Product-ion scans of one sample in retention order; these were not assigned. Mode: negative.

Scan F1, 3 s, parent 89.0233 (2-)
# mass,abundance [%]
54.1257,0.7
55.5740,0.5
71.0126,3.2
77.9396,0.5
79.4043,0.6
82.9866,0.6
83.1682,0.5
83.1925,0.6
87.0075,2.0
89.0235,100.0
91.2169,0.6
107.8760,0.6

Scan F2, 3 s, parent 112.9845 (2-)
# mass,abundance [%]
68.9947,100.0
112.9847,9.7

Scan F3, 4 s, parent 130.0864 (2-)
# mass,abundance [%]
77.9439,0.5
86.3643,0.6
107.8796,0.6
130.0866,100.0

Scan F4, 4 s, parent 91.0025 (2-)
# mass,abundance [%]
53.3979,4.7
54.1279,4.8
59.0126,38.3
64.4152,5.2
72.7099,6.3
74.9897,100.0
75.9036,5.8
75.9607,4.8
77.9455,5.7
79.1409,8.2
82.7093,7.0
82.7735,5.7
82.8085,6.7
83.4831,4.5
85.4536,5.0
86.3630,6.1
86.7040,8.0
93.0004,67.9
95.6550,6.7
96.2272,7.9
105.4689,5.4

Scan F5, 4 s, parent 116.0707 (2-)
# mass,abundance [%]
51.5210,1.4
54.1292,1.8
59.0490,1.4
64.4199,1.7
76.3773,1.8
77.9464,2.4
78.8342,1.8
79.7656,1.4
79.7863,1.5
79.8063,1.5
83.4401,1.5
83.4765,2.1
83.5080,1.6
83.5134,1.8
83.5827,1.5
86.3680,1.8
87.4059,1.8
87.4390,1.6
96.2270,2.9
96.2695,1.7
107.8907,1.7
116.0708,100.0
121.7906,1.6

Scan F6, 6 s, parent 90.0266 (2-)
# mass,abundance [%]
54.1269,3.1
58.9364,3.3
64.4161,3.7
70.6971,2.7
72.6067,3.1
75.7924,3.7
76.0638,2.7
77.8698,3.3
82.8403,3.3
82.8968,4.0
86.7358,5.0
87.0845,3.2
90.0268,100.0
95.4056,4.4
95.4695,4.2
96.2273,3.6

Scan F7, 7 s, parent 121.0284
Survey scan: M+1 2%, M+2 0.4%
# mass,abundance [%]
58.9354,0.9
77.9421,1.2
92.0256,1.1
93.0332,3.6
105.1008,1.0
107.8782,1.1
107.8862,1.1
108.0202,1.7
121.0287,100.0

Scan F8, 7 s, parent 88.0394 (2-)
# mass,abundance [%]
58.9351,1.7
70.6964,2.1
76.0588,2.2
79.5083,2.3
83.1253,2.6
83.1843,1.7
83.2046,1.7
83.2168,2.4
83.3642,1.7
83.3704,1.6
88.0394,100.0
91.2664,2.2
91.3301,2.2
95.7411,1.7
96.2231,2.5
98.6343,1.7
100.5603,1.8
100.6467,1.9
101.2208,1.5
105.8315,1.7
107.8778,2.0

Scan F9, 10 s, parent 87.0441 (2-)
# mass,abundance [%]
51.1607,1.1
63.9159,1.2
64.4179,1.4
69.5936,1.3
69.7366,1.1
75.2254,1.4
75.7203,1.3
75.7711,1.5
75.7825,1.5
79.1246,1.9
79.1863,1.4
79.2283,1.5
82.7003,1.2
82.8749,1.5
87.0442,100.0
90.9138,1.4
90.9601,1.4
100.0363,1.2

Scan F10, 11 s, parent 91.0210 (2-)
# mass,abundance [%]
59.0128,12.5
59.9662,10.3
74.9898,100.0
75.9612,4.7
91.0212,20.1
93.0004,77.3

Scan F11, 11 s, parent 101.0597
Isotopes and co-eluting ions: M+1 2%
# mass,abundance [%]
56.9949,12.2
58.9353,1.6
60.9917,8.1
75.8965,1.5
77.9450,2.1
80.9905,1.6
101.0599,100.0

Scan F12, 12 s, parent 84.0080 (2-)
# mass,abundance [%]
52.2824,94.8
54.1230,88.2
58.9329,71.1
67.1549,68.4
70.0972,70.4
70.6912,90.0
76.1947,100.0
76.3037,73.6
87.3247,75.2
87.4400,80.5
87.4471,71.4
96.2173,71.2
100.5937,64.5

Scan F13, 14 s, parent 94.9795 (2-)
# mass,abundance [%]
76.9690,100.0
94.9797,37.7

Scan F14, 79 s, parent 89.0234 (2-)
# mass,abundance [%]
58.9355,1.5
70.6968,1.0
75.0015,1.3
75.2801,1.1
75.3238,1.3
75.3619,1.3
75.3729,1.4
75.3954,1.6
75.4175,1.2
77.9443,1.3
78.7845,1.4
82.3965,1.3
89.0234,100.0
100.1795,1.0
104.1772,1.1
107.8846,1.3

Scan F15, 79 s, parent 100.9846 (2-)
# mass,abundance [%]
54.1246,4.4
56.9947,100.0
58.9333,5.8
60.9920,48.6
69.3264,4.5
72.2670,4.5
75.4401,4.5
75.4720,6.3
78.8617,4.2
79.0221,5.6
90.5221,5.6
95.0429,4.4

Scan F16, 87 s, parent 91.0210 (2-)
# mass,abundance [%]
59.0125,2.2
59.9662,10.4
74.9897,100.0
75.9611,4.6
91.0212,16.3
93.0004,67.3

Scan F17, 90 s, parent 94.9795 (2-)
# mass,abundance [%]
76.9690,100.0
94.9797,42.0

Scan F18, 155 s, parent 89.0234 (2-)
# mass,abundance [%]
50.4158,1.3
58.0695,1.4
68.8657,1.4
68.8951,1.3
69.0855,1.3
71.0123,1.6
71.5234,1.2
71.8228,1.6
71.9398,1.5
75.0529,1.6
75.2280,1.7
75.2717,1.5
75.4599,1.6
77.9444,1.6
78.3223,1.4
78.3819,1.5
78.6130,2.1
81.9211,1.7
82.1415,1.7
89.0235,100.0
107.7531,1.4
107.8809,2.4

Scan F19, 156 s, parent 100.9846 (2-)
# mass,abundance [%]
50.7465,4.2
51.6505,4.1
54.1289,3.7
54.4716,3.9
56.0622,4.5
56.9947,100.0
60.2619,3.8
60.9920,66.2
64.4155,5.5
70.6989,4.1
71.9300,4.9
74.9008,4.7
75.0408,4.2
75.0797,4.9
75.0848,3.9
75.1685,4.7
75.1844,5.4
75.1892,5.0
77.9435,5.4
78.4760,5.7
78.4916,4.4
78.5638,6.2
81.8683,4.6
82.1590,5.6
90.0499,4.7
94.6264,4.8
96.2276,4.6
107.8783,4.1

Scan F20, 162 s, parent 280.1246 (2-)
# mass,abundance [%]
79.9563,3.6
96.9591,47.4
280.1248,100.0
463.2903,2.9

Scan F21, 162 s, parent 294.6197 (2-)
# mass,abundance [%]
79.9564,26.1
80.9642,1.9
96.9593,1.1
106.9798,2.5
121.0649,1.0
124.0063,1.3
149.0602,5.9
165.0554,0.5
178.0185,0.6
229.0175,4.4
294.6200,100.0
360.2221,7.6
509.2757,0.6

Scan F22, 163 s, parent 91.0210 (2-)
# mass,abundance [%]
59.9662,11.6
74.9898,100.0
75.9611,4.8
91.0210,17.5
93.0004,71.4

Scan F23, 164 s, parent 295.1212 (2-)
# mass,abundance [%]
79.9563,27.1
80.9642,1.9
81.9519,0.5
96.9591,14.6
106.9799,2.0
124.0060,1.1
149.0601,4.2
150.0634,1.7
229.0184,2.5
230.0208,1.4
295.1208,100.0
300.3770,0.8
360.2226,2.9
361.2259,5.0
493.2640,2.6

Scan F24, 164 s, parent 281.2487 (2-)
# mass,abundance [%]
79.9560,2.1
96.9591,15.6
98.9547,3.4
98.9624,0.8
281.2491,100.0

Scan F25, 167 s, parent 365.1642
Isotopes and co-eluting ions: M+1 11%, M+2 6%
# mass,abundance [%]
80.9642,100.0
365.1646,78.1

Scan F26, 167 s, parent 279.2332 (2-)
# mass,abundance [%]
79.9563,7.3
80.9638,0.8
96.9591,18.7
106.9795,0.9
279.2335,100.0

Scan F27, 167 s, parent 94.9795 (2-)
# mass,abundance [%]
76.9690,100.0
94.9797,43.9

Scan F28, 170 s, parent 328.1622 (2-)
# mass,abundance [%]
57.0335,0.9
59.0128,0.7
71.0129,1.0
72.9921,0.7
75.0078,11.4
79.9564,1.9
85.0285,4.8
87.0077,0.7
95.0128,0.8
96.9592,33.0
113.0235,2.6
129.0189,0.7
319.1576,1.3
328.1626,100.0
481.3003,7.9
509.2953,0.7
535.3101,0.7
581.3166,2.6

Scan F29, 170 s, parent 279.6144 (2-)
# mass,abundance [%]
79.9563,14.7
80.9642,1.9
96.9591,37.3
106.9798,1.7
124.0065,0.9
279.6148,100.0

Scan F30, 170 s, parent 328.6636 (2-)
# mass,abundance [%]
57.0332,1.0
59.0125,1.0
71.0125,0.8
75.0078,10.7
76.0106,0.7
79.9565,2.6
85.0286,4.9
86.0316,0.7
95.0125,0.7
96.9591,31.5
97.9578,0.7
98.9547,0.8
113.0234,2.0
129.0181,0.7
319.6605,1.4
328.6643,100.0
481.2997,1.7
482.3034,7.0
582.3195,2.7

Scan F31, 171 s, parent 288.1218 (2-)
# mass,abundance [%]
79.9564,4.9
95.9513,1.5
96.9591,40.5
98.9550,1.0
288.1224,100.0
479.2850,2.3

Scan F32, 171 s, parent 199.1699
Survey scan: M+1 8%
# mass,abundance [%]
199.1703,100.0

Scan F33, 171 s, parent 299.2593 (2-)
# mass,abundance [%]
79.9565,1.3
96.9590,2.1
119.0486,0.8
184.0140,0.8
185.0063,3.4
299.2584,100.0

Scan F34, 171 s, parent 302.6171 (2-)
# mass,abundance [%]
79.9564,25.5
80.9642,2.5
96.9591,2.0
106.9800,2.2
121.0648,0.9
124.0066,2.2
149.0602,5.6
229.0179,3.5
302.6176,100.0
320.1542,0.9
360.2222,0.7
376.2174,4.5

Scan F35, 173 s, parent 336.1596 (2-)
# mass,abundance [%]
57.0333,0.7
59.0126,0.8
71.0129,1.5
75.0076,5.7
79.9564,1.9
85.0285,2.8
87.0075,0.9
96.9592,29.0
112.0159,2.2
113.0238,1.9
300.3772,0.9
336.1605,100.0
463.2894,0.6
479.2852,2.2
497.2964,4.3
567.2983,0.6

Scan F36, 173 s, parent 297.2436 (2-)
# mass,abundance [%]
79.9563,10.6
96.9591,16.2
119.0494,16.8
170.0041,2.8
183.0119,100.0
185.1180,4.7
197.0277,5.6
297.2427,46.5

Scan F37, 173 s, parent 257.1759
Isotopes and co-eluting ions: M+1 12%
# mass,abundance [%]
81.0336,22.3
83.0492,100.0
127.0392,6.0
145.0500,4.0
257.1762,13.6

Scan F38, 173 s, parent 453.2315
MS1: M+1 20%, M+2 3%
# mass,abundance [%]
79.9564,5.0
96.9592,73.5
453.2327,100.0

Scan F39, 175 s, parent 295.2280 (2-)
# mass,abundance [%]
79.9564,28.3
80.9640,1.9
81.9519,1.5
95.9510,1.5
96.9591,34.8
106.9795,1.4
149.0603,2.2
171.1020,4.0
195.1391,7.6
209.0278,3.2
223.0433,2.2
229.0177,1.7
230.0201,1.5
277.2179,13.8
295.2281,100.0
300.3279,1.3

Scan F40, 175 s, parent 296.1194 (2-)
# mass,abundance [%]
79.9563,7.2
95.9508,1.7
96.9592,38.0
98.9545,1.4
278.2213,2.4
296.1188,100.0
495.2785,3.2

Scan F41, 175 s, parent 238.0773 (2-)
# mass,abundance [%]
79.9562,3.0
96.9592,57.0
238.0778,100.0
379.1958,6.6

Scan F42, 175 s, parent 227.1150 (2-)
# mass,abundance [%]
79.9563,1.5
81.9522,0.6
96.9591,19.2
98.9549,8.7
98.9632,1.7
227.1168,100.0
313.1514,1.3
355.2646,1.7
357.2752,2.1

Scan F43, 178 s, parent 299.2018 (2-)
# mass,abundance [%]
96.9590,0.9
185.0069,0.8
299.2010,100.0

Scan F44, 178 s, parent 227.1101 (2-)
# mass,abundance [%]
79.9562,7.9
96.9591,100.0
98.9548,40.0
98.9631,8.2
313.1518,6.6
355.2651,8.0
357.2765,10.7

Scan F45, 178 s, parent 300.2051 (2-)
# mass,abundance [%]
79.9563,2.3
96.9591,4.0
300.2039,100.0

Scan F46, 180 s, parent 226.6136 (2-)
# mass,abundance [%]
79.9564,2.1
96.9592,31.8
97.9584,0.8
98.9550,2.0
226.6141,100.0
312.1364,1.1
356.2684,5.0

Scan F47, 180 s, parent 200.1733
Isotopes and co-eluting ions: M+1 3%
# mass,abundance [%]
200.1737,100.0

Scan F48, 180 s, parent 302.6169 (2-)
# mass,abundance [%]
79.9563,25.0
80.9641,2.3
96.9592,3.2
106.9799,2.5
121.0650,1.0
124.0067,2.3
149.0600,5.6
229.0179,3.0
302.6173,100.0
376.2171,5.0

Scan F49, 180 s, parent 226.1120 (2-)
# mass,abundance [%]
79.9564,2.2
96.9592,30.5
226.1124,100.0
311.1330,1.5
355.2651,5.1

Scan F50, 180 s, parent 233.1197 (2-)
# mass,abundance [%]
79.9562,1.8
96.9591,18.0
120.0811,1.8
233.1205,100.0
325.1475,1.4

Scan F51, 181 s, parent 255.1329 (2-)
# mass,abundance [%]
74.0237,3.5
79.9564,3.5
95.9512,1.3
96.9591,22.5
205.0883,4.5
246.1288,0.5
255.1335,100.0

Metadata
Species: Homo sapiens
MS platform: Thermo Q Exactive HF hybrid Orbitrap
Material: feces
Clinical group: peanut allergic
Time: infancy
Sample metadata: allergic infant: Allergic infant; chromatography: HILIC; SeQuant ZIC-pHILIC (150 x 2.1 mm,5um)
Study: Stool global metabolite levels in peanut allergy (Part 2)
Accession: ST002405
